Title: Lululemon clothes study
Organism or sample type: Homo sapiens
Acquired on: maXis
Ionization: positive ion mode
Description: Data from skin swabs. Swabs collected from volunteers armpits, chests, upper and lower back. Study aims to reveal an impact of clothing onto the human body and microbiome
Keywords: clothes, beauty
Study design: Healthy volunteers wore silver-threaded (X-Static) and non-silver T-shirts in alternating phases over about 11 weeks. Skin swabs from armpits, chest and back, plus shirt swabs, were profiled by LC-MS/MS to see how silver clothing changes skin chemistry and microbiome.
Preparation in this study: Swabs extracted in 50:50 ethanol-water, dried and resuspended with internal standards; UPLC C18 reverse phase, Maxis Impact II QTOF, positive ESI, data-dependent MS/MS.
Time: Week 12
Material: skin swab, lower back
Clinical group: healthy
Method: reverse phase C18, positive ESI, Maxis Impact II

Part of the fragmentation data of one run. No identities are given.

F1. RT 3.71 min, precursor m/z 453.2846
89.064 136; 169.062 144; 192.083 140; 223.084 156; 267.158 148; 284.145 148; 321.138 148; 451.230 200; 451.266 516; 453.280 1000

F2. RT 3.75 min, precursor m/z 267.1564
95.081 187; 125.096 202; 147.115 358; 183.059 202; 183.101 299; 249.111 381; 249.149 396; 260.129 254; 265.143 231; 267.156 1000

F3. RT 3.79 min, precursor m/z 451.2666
161.993 292; 179.103 300; 186.141 246; 227.129 362; 245.134 400; 277.052 292; 279.078 338; 317.203 254; 449.252 269; 451.264 1000

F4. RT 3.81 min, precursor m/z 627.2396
135.038 302; 183.105 336; 187.036 319; 191.068 457; 209.059 362; 209.081 1000; 263.095 379; 291.160 336; 456.153 310; 625.347 388

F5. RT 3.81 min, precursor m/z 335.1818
107.088 265; 111.083 336; 156.059 248; 157.078 239; 256.079 221; 278.188 230; 301.195 274; 318.212 301; 333.159 230; 335.183 1000

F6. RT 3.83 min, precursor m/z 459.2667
154.124 744; 181.130 347; 189.110 421; 245.136 604; 246.172 339; 261.048 355; 416.263 1000; 417.267 504; 441.264 587; 459.267 413

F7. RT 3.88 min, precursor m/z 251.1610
117.094 82; 135.998 124; 169.107 109; 175.112 86; 177.086 124; 184.087 124; 211.073 82; 233.155 71; 235.131 71; 251.159 1000

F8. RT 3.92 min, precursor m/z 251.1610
91.054 110; 95.050 97; 99.046 87; 119.085 90; 175.085 90; 187.109 100; 233.121 100; 233.151 87; 233.294 133; 251.161 1000

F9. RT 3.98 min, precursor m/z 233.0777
98.973 232; 139.066 223; 160.052 232; 193.086 348; 195.031 161; 195.075 214; 215.029 268; 215.130 268; 215.150 330; 233.077 1000

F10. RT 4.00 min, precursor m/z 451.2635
223.134 277; 245.141 338; 261.115 285; 335.175 323; 377.190 261; 415.224 323; 449.206 431; 449.246 662; 449.296 277; 451.266 1000

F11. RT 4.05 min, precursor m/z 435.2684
190.052 246; 213.110 285; 231.130 324; 245.138 637; 362.159 224; 401.213 604; 420.197 229; 433.231 346; 433.257 374; 435.272 1000

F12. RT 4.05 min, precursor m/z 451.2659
169.121 125; 173.141 128; 191.113 144; 210.062 125; 251.128 180; 262.127 174; 335.184 318; 393.224 177; 449.255 180; 451.268 1000

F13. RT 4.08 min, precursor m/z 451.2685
171.101 139; 177.091 183; 189.114 169; 213.033 142; 239.124 157; 309.160 172; 335.184 217; 414.219 202; 449.219 191; 451.266 1000

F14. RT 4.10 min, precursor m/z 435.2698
111.085 173; 119.063 173; 227.125 279; 245.142 219; 319.152 160; 401.219 245; 415.235 156; 433.215 198; 433.249 186; 435.273 1000

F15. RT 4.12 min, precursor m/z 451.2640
165.093 129; 195.067 155; 227.125 174; 252.138 136; 266.108 140; 415.239 273; 433.252 261; 449.161 140; 449.251 352; 451.264 1000

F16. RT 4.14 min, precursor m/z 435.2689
125.096 200; 209.083 206; 227.124 261; 245.136 206; 319.155 261; 335.229 211; 377.256 200; 401.223 211; 433.259 233; 435.269 1000

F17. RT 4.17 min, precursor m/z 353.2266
168.113 137; 237.157 122; 277.188 114; 298.243 118; 317.168 122; 319.096 122; 337.204 180; 340.056 125; 351.213 298; 353.230 1000

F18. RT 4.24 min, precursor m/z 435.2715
95.052 182; 147.084 192; 191.102 167; 223.090 157; 249.150 151; 255.123 162; 418.266 167; 433.214 182; 433.252 384; 435.271 1000

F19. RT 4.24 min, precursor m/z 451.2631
151.076 329; 161.130 205; 289.212 212; 316.207 212; 317.207 205; 333.160 253; 359.700 274; 397.206 267; 449.251 473; 451.268 1000

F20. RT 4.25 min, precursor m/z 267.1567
95.091 203; 98.975 273; 167.102 219; 174.088 297; 202.125 281; 215.140 250; 220.093 266; 240.997 250; 249.153 250; 267.156 1000

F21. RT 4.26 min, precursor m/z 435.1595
181.049 363; 225.078 336; 227.127 411; 228.128 384; 245.139 1000; 387.224 343; 415.233 507; 433.206 377; 433.249 438; 435.165 925

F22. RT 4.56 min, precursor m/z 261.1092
133.062 228; 178.108 268; 241.108 213; 242.099 205; 243.141 150; 245.095 197; 255.094 205; 259.082 205; 261.108 1000

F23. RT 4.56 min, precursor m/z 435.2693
110.063 156; 139.015 134; 227.130 126; 229.142 130; 245.139 168; 291.193 130; 333.201 156; 419.236 193; 433.259 252; 435.274 1000

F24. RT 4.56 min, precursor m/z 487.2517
189.113 301; 193.103 293; 209.052 293; 227.127 911; 245.138 390; 299.148 521; 467.354 293; 469.247 1000; 470.243 455; 485.199 268

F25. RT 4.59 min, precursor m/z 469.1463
173.133 163; 182.125 159; 183.104 203; 199.062 159; 233.075 216; 436.309 163; 453.200 176; 466.249 242; 467.225 163; 469.143 1000

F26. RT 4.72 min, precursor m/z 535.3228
184.074 1000; 245.226 308; 248.182 316; 333.197 414; 450.707 278; 477.277 421; 519.305 293; 533.270 459; 533.305 631; 535.328 646

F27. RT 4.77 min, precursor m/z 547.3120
171.100 361; 227.127 537; 233.227 472; 261.108 444; 387.201 491; 388.198 407; 447.284 417; 511.287 565; 529.293 1000; 545.336 500

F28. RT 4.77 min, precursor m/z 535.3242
161.064 331; 183.099 273; 184.072 446; 250.929 561; 307.189 345; 312.099 288; 391.270 281; 533.262 295; 533.321 360; 535.316 1000

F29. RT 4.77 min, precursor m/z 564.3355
167.105 507; 189.113 493; 227.129 1000; 350.215 493; 493.344 520; 529.262 547; 529.303 547; 547.309 720; 561.336 507; 562.338 880

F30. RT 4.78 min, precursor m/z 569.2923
139.116 183; 221.161 243; 284.168 189; 353.180 195; 423.198 189; 474.208 201; 566.378 503; 567.302 396; 567.362 337; 569.290 1000

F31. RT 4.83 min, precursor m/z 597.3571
193.084 360; 252.189 167; 349.203 227; 387.263 167; 393.251 202; 477.740 172; 579.279 177; 579.335 207; 595.343 384; 597.357 1000

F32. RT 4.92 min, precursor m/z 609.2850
209.060 200; 227.130 195; 365.147 211; 446.250 216; 454.279 200; 593.331 295; 607.321 295; 607.364 263; 607.380 263; 609.287 1000

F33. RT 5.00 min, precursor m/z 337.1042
102.056 232; 151.113 217; 189.114 217; 197.139 261; 209.046 268; 228.139 261; 301.142 232; 335.193 826; 335.219 254; 337.102 1000

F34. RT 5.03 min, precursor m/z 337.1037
123.080 219; 151.049 205; 167.100 267; 182.044 212; 194.151 226; 246.160 205; 253.161 233; 317.207 199; 327.165 226; 337.104 1000

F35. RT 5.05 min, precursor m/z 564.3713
153.098 556; 229.145 481; 267.168 444; 369.226 481; 376.174 494; 387.237 519; 446.245 444; 529.357 667; 545.326 457; 547.352 1000

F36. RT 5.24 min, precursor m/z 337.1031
93.070 213; 227.163 244; 233.160 189; 246.132 268; 265.108 213; 301.197 276; 301.270 205; 320.190 197; 335.220 496; 337.104 1000

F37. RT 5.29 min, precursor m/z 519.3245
183.102 315; 275.205 361; 315.174 370; 341.191 324; 348.149 315; 483.371 380; 502.324 380; 507.486 380; 517.285 611; 519.330 1000

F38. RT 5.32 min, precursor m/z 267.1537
106.025 276; 127.075 474; 131.089 434; 183.067 355; 204.135 395; 249.196 460; 250.150 263; 251.194 250; 267.151 1000

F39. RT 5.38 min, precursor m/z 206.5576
105.033 1000; 105.087 164; 107.038 153; 147.117 164; 178.998 138; 184.111 143; 186.045 164; 195.041 148; 196.050 206; 200.983 169

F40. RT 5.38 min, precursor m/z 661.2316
167.104 115; 239.134 362; 257.142 471; 271.124 112; 275.153 257; 276.151 110; 337.099 140; 365.131 142; 383.137 272; 661.235 1000

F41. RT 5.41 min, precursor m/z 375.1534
105.031 147; 149.060 1000; 149.103 46; 150.061 114; 151.059 45; 155.105 45; 221.116 45; 270.279 71; 316.069 48; 373.243 58

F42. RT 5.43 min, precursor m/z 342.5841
105.033 794; 126.098 529; 149.060 1000; 163.071 721; 164.083 485; 173.094 471; 240.239 647; 282.037 662; 283.027 618; 284.027 515

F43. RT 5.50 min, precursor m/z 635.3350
99.084 228; 249.112 474; 337.110 608; 338.110 515; 409.222 392; 447.207 275; 447.254 287; 453.247 246; 633.359 468; 635.339 1000

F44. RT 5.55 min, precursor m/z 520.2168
149.062 1000; 150.064 380; 156.064 240; 293.102 753; 293.202 272; 335.156 222; 361.254 222; 507.497 399; 518.309 228; 520.223 272

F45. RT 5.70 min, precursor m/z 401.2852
111.079 190; 167.102 148; 187.147 138; 201.152 164; 230.141 185; 264.084 132; 272.115 175; 337.237 164; 355.177 143; 401.285 1000

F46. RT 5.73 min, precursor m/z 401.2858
148.022 464; 151.147 273; 193.053 273; 215.091 273; 223.140 273; 231.160 245; 279.227 245; 322.302 255; 348.669 255; 401.288 1000

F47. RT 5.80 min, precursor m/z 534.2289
129.097 469; 149.058 963; 238.106 444; 259.166 494; 295.234 432; 307.119 1000; 308.120 407; 326.168 407; 532.359 556; 534.234 568

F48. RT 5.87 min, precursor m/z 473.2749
153.006 413; 177.112 284; 199.200 239; 201.192 358; 289.195 339; 356.150 257; 393.326 1000; 394.321 339; 416.290 339; 471.358 284

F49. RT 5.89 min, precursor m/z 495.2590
93.070 164; 151.113 189; 184.072 348; 193.117 179; 222.160 169; 415.302 1000; 416.303 478; 433.340 209; 457.811 209; 458.673 164

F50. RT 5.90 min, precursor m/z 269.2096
107.083 867; 121.101 933; 151.152 767; 157.125 767; 165.166 600; 197.117 667; 213.143 700; 235.201 800; 250.184 967; 251.200 1000

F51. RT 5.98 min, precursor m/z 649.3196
189.103 80; 223.137 72; 266.146 74; 267.151 131; 309.137 80; 337.100 88; 339.147 78; 375.058 76; 529.371 137; 649.321 1000

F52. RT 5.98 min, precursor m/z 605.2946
245.123 174; 279.068 165; 334.161 170; 344.676 234; 387.206 161; 443.275 165; 485.330 183; 531.268 161; 603.385 316; 605.294 1000

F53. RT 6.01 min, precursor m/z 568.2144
105.020 333; 149.061 1000; 193.083 279; 201.127 351; 239.130 297; 261.125 288; 317.206 279; 474.212 396; 533.368 360; 566.373 288

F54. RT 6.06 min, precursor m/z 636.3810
125.096 108; 139.076 108; 169.100 111; 275.166 111; 275.195 104; 325.165 194; 355.166 111; 365.134 1000; 366.137 410; 367.137 198

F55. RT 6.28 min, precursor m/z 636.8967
89.058 562; 127.151 854; 133.083 594; 177.113 729; 221.138 500; 247.206 531; 408.213 448; 634.419 583; 635.367 719; 636.903 1000

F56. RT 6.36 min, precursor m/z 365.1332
85.099 206; 107.079 206; 116.083 244; 165.113 160; 195.120 168; 290.228 168; 313.257 168; 349.209 168; 363.266 191; 365.129 1000

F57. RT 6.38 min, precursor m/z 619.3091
103.054 216; 139.120 263; 321.017 211; 326.237 228; 363.179 222; 499.358 269; 501.285 240; 539.422 298; 617.424 304; 619.308 1000

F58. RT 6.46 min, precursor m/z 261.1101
112.124 141; 149.095 223; 167.906 190; 179.183 231; 184.100 182; 261.110 1000

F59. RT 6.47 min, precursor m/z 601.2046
197.086 159; 233.077 312; 234.079 149; 261.104 212; 291.187 149; 381.091 284; 382.095 149; 461.771 154; 590.796 212; 601.205 1000

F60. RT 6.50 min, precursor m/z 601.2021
197.134 137; 233.076 183; 239.152 141; 271.203 137; 381.099 208; 434.755 149; 441.336 162; 479.164 286; 596.370 141; 601.202 1000

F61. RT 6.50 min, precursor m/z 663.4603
170.112 112; 198.088 119; 277.088 130; 277.208 122; 319.183 133; 599.292 130; 609.408 144; 656.377 130; 661.445 162; 663.463 1000

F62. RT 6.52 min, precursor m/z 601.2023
143.083 155; 227.130 216; 231.124 159; 275.196 159; 381.098 177; 411.227 155; 447.373 164; 479.162 151; 581.394 155; 601.202 1000

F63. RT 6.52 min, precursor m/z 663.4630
90.063 124; 160.123 97; 259.118 106; 337.120 94; 347.210 91; 465.763 100; 659.504 94; 660.514 94; 661.440 124; 663.467 1000

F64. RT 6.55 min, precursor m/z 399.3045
195.142 189; 196.991 182; 233.069 196; 251.042 182; 271.147 182; 296.296 168; 306.157 273; 307.179 308; 383.241 168; 399.304 1000

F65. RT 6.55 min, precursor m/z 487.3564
133.089 92; 183.113 85; 187.128 90; 289.139 85; 294.199 79; 316.246 79; 340.721 105; 407.339 82; 485.345 133; 487.359 1000

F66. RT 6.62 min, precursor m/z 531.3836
133.092 41; 134.090 41; 144.075 51; 205.074 40; 357.112 41; 363.151 41; 437.257 51; 473.345 65; 473.517 41; 531.385 1000

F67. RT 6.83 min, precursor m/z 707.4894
95.048 48; 125.098 48; 184.035 46; 215.122 54; 281.067 46; 313.186 49; 332.096 48; 351.217 57; 363.053 48; 707.489 1000

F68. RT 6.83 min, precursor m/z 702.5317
135.109 225; 195.122 165; 357.229 165; 400.379 165; 441.457 209; 517.316 198; 619.440 286; 629.449 170; 685.510 214; 702.530 1000

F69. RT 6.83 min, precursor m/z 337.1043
125.132 147; 135.112 171; 165.089 186; 199.020 287; 204.997 295; 208.203 124; 241.074 178; 335.185 116; 335.290 147; 337.105 1000

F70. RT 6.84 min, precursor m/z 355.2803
209.087 102; 257.204 61; 312.235 96; 331.306 77; 332.307 67; 336.298 99; 339.028 64; 349.306 96; 353.165 61; 355.279 1000

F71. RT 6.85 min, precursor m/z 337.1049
217.037 104; 222.154 81; 305.164 100; 311.149 69; 312.154 108; 313.172 50; 314.739 69; 315.138 77; 319.231 119; 337.105 1000

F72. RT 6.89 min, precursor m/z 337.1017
93.065 130; 127.087 130; 153.103 130; 217.034 124; 239.050 130; 315.086 124; 319.289 166; 321.142 142; 335.255 260; 337.104 1000

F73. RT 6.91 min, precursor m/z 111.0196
98.957 349; 109.021 1000

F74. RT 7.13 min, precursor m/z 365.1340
185.047 106; 190.010 106; 243.101 159; 273.938 179; 329.196 146; 341.143 126; 346.138 185; 347.336 172; 363.171 139; 365.136 1000

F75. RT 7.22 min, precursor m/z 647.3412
177.107 46; 243.119 48; 337.100 96; 337.215 51; 457.352 58; 483.366 58; 489.402 46; 527.398 65; 645.416 55; 647.341 1000

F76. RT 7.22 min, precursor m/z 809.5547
185.079 70; 233.132 88; 312.179 86; 337.179 75; 429.332 109; 457.343 75; 497.297 78; 722.436 83; 807.544 96; 809.555 1000

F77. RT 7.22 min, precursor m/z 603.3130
184.141 99; 221.155 80; 295.220 92; 307.154 71; 351.192 76; 451.244 76; 479.326 92; 483.362 241; 524.442 83; 603.314 1000

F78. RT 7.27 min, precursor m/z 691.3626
95.046 45; 131.073 45; 195.056 61; 347.269 48; 571.417 175; 572.421 124; 589.426 55; 611.407 48; 689.449 46; 691.366 1000

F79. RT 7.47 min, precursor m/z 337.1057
160.042 39; 180.187 82; 225.043 121; 293.216 39; 299.048 73; 335.153 65; 337.108 1000

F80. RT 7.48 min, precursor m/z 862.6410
131.071 222; 133.080 203; 177.112 425; 265.167 203; 353.222 196; 370.940 255; 445.291 255; 489.253 196; 637.902 314; 862.644 1000

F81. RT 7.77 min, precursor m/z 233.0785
192.083 195; 193.053 159; 215.915 212; 233.079 1000

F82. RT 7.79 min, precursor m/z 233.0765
171.510 51; 233.080 1000

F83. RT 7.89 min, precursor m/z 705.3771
89.062 125; 123.121 157; 200.955 133; 309.129 100; 337.105 133; 365.140 112; 471.298 108; 585.432 137; 603.731 100; 705.380 1000

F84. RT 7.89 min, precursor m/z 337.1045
169.909 28; 182.025 28; 237.136 74; 243.048 102; 255.851 102; 281.101 120; 319.181 167; 326.913 97; 335.243 102; 337.103 1000

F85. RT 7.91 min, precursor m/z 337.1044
133.096 70; 135.121 129; 156.161 22; 231.917 22; 281.154 70; 316.901 74; 320.125 103; 337.106 1000

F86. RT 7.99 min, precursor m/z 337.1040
177.163 162; 202.873 127; 250.156 116; 270.980 139; 293.925 81; 312.915 81; 320.186 104; 321.203 145; 335.163 110; 337.105 1000

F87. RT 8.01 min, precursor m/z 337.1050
117.090 82; 193.020 74; 242.849 71; 259.060 100; 300.790 47; 319.292 53; 335.177 65; 335.218 56; 335.247 91; 337.105 1000

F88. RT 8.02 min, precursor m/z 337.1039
117.953 120; 151.101 99; 175.136 74; 197.167 99; 259.865 64; 335.225 60; 337.104 1000

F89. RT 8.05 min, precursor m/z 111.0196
100.006 1000

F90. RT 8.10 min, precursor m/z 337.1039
147.084 159; 233.896 182; 241.177 111; 261.138 238; 275.189 190; 331.887 190; 335.174 127; 337.105 1000

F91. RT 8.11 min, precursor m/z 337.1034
97.062 132; 99.074 141; 151.108 106; 182.932 26; 332.717 53; 335.214 79; 337.105 1000

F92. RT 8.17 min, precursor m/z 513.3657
81.030 573; 115.075 311; 115.111 848; 117.092 951; 173.155 1000; 175.162 317; 231.193 439; 233.173 610; 369.262 323; 513.370 329

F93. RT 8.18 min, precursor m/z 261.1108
165.093 221; 233.912 283; 237.996 150; 261.109 1000

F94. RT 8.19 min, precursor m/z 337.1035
165.054 190; 321.192 123; 335.233 149; 337.106 1000

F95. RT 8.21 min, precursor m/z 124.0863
123.097 149; 124.086 1000

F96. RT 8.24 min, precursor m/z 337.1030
133.085 168; 277.138 103; 279.011 189; 298.308 130; 335.181 135; 337.105 1000

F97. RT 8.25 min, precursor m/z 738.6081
127.117 153; 145.122 1000; 146.126 145; 217.179 183; 289.235 455; 361.292 174; 721.578 400; 721.650 140; 723.597 145; 738.612 477

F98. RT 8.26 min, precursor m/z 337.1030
87.042 138; 105.022 176; 180.880 170; 208.966 94; 261.035 107; 298.312 145; 315.312 101; 335.189 88; 337.105 1000

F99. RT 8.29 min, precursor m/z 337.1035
162.912 139; 235.116 144; 249.181 115; 281.138 182; 319.275 48; 335.145 110; 337.104 1000

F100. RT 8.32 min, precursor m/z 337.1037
101.058 104; 221.161 143; 252.822 162; 267.200 78; 278.247 175; 307.912 143; 316.097 182; 319.210 71; 335.204 188; 337.103 1000

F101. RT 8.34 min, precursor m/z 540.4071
81.029 282; 115.112 508; 116.111 133; 117.091 524; 173.154 1000; 175.133 231; 231.195 196; 233.171 324; 291.218 154; 349.258 179

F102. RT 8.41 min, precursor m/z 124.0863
123.091 116; 124.035 116; 124.087 1000

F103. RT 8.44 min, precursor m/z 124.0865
123.091 142; 124.036 69; 124.086 1000

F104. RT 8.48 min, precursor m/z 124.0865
123.082 110; 124.036 73; 124.087 1000; 124.111 90

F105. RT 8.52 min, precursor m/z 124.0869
107.061 53; 124.088 1000

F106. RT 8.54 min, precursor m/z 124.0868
123.062 119; 123.091 273; 123.952 131; 124.040 97; 124.086 1000

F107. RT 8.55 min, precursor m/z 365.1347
108.087 304; 230.117 252; 363.167 174; 365.136 1000

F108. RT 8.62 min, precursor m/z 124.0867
123.082 84; 123.106 134; 124.041 88; 124.087 1000

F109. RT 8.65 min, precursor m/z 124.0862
123.090 82; 124.012 24; 124.036 53; 124.064 124; 124.086 1000

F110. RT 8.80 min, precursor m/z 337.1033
168.090 62; 228.052 71; 274.882 80; 322.206 111; 335.127 62; 335.183 147; 335.233 98; 337.108 1000

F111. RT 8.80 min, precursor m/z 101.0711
101.070 1000

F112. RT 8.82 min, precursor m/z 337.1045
91.114 20; 104.132 33; 126.132 83; 135.066 83; 175.131 63; 297.134 80; 335.190 53; 337.104 1000

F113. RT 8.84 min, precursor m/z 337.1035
94.066 101; 150.077 94; 245.158 97; 247.173 112; 321.167 101; 335.131 142; 335.174 101; 335.222 124; 337.106 1000

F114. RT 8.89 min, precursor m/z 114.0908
110.101 24; 114.091 1000

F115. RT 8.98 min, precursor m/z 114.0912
114.031 150; 114.092 1000

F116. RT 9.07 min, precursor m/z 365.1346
162.935 115; 173.154 250; 190.175 135; 217.031 176; 347.325 135; 349.235 149; 361.371 88; 362.340 95; 363.217 142; 365.134 1000

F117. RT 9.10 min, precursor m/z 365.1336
117.139 100; 152.099 88; 165.115 127; 190.898 116; 193.141 84; 196.086 127; 221.081 96; 305.181 96; 363.208 100; 365.135 1000

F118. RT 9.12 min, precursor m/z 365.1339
184.882 89; 232.194 97; 240.147 89; 269.010 93; 349.201 93; 351.240 65; 363.175 61; 363.220 105; 363.289 113; 365.133 1000
